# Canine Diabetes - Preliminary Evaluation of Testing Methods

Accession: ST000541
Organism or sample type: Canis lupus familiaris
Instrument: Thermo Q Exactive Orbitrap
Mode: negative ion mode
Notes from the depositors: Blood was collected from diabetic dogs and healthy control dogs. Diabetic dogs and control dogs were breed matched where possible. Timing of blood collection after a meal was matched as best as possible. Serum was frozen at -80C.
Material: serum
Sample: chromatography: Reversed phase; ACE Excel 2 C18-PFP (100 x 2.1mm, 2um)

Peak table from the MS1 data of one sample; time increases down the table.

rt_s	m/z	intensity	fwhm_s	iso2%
39	882.7756	8.2e4	1	-
39	733.3597	8.1e4	1	-
39	128.9597	3.5e5	2	-
39	753.8530	3.1e5	1	-
39	821.8400	2.5e5	1	-
39	889.8276	1.7e5	1	-
39	923.8201	1.5e5	1	-
39	957.8136	1.1e5	1	-
39	98.9556	1.1e5	1	-
39	704.8161	4.9e5	1	-
39	850.8197	3.9e5	1	-
39	304.9033	3.7e5	1	-
39	716.8421	3.3e5	1	-
39	516.8339	2.6e5	1	-
39	113.9808	1.4e5	3	-
39	678.8142	8.5e4	1	-
40	244.8880	4.6e5	1	-
40	236.9159	2.3e5	1	-
40	154.9187	2.3e5	1	-
40	176.9005	1.6e5	1	-
40	548.7825	6.6e5	1	-
40	616.7705	4.9e5	1	-
40	606.7421	4.7e5	1	-
40	426.8303	4.7e5	1	-
40	610.7359	4.7e5	1	-
40	494.8179	3.9e5	1	-
40	552.7770	3.7e5	1	-
40	368.8714	3.6e5	1	-
40	234.8592	2.0e5	1	-
40	226.8873	1.3e5	1	-
40	496.7713	1.1e5	1	-
40	484.7891	6.0e5	1	-
40	542.7481	5.8e5	1	-
40	538.7540	5.2e5	1	-
40	666.6978	4.8e5	1	-
40	658.6652	4.7e5	1	-
40	656.6690	4.2e5	1	-
40	596.7133	3.7e5	1	-
40	668.6947	3.2e5	1	-
40	602.7035	2.9e5	1	-
40	716.6244	2.6e5	1	-
40	726.6535	2.4e5	1	-
40	660.6647	2.1e5	2	-
40	312.8636	1.9e5	1	-
40	418.7990	1.5e5	2	-
40	544.7426	1.4e5	1	-
40	314.8608	1.2e5	2	-
40	653.6515	1.1e5	1	-
40	556.7266	1.1e5	1	-
40	592.6746	4.9e5	2	-
40	528.7252	4.7e5	2	-
40	646.6412	4.1e5	2	-
40	586.6853	3.6e5	2	-
40	476.7571	3.0e5	2	-
40	292.8520	3.0e5	2	-
40	534.7159	2.9e5	2	-
40	706.5969	2.8e5	2	-
40	714.6298	1.8e5	1	-
40	832.5407	1.7e5	1	-
40	623.6735	1.4e5	1	-
40	614.6415	1.4e5	2	-
40	555.6858	1.2e5	2	-
40	648.6370	6.0e5	2	-
40	636.6127	4.4e5	2	-
40	408.7699	4.1e5	2	-
40	518.6983	4.0e5	2	-
40	350.8111	3.9e5	2	-
40	584.6443	2.9e5	2	-
40	650.6348	2.7e5	2	-
40	822.5121	2.1e5	2	-
40	708.5924	2.1e5	2	-
40	604.6553	2.0e5	2	-
40	824.5084	1.9e5	2	-
40	613.6439	1.8e5	2	-
40	551.6697	1.8e5	1	-
40	764.5560	1.7e5	2	-
40	667.5876	1.7e5	2	-
40	694.5668	1.6e5	2	-
40	468.7256	1.6e5	2	-
40	585.6640	1.6e5	2	-
40	643.6223	1.5e5	1	-
40	672.6007	1.4e5	2	-
40	625.5605	1.3e5	2	-
40	644.6387	1.2e5	2	-
40	766.5505	1.2e5	2	-
40	701.5807	1.2e5	1	-
40	556.6841	1.2e5	2	-
40	826.5107	1.1e5	2	-
40	641.6241	1.0e5	1	-
41	398.7407	6.4e5	2	-
41	164.9094	6.3e5	3	-
41	524.6871	5.5e5	2	-
41	806.4539	4.5e5	2	-
41	814.4823	4.2e5	2	-
41	696.5688	3.5e5	2	90
41	158.9785	2.8e5	1	-
41	661.5759	2.3e5	1	-
41	605.6123	2.2e5	2	-
41	603.6156	2.0e5	2	-
41	746.4938	2.0e5	1	-
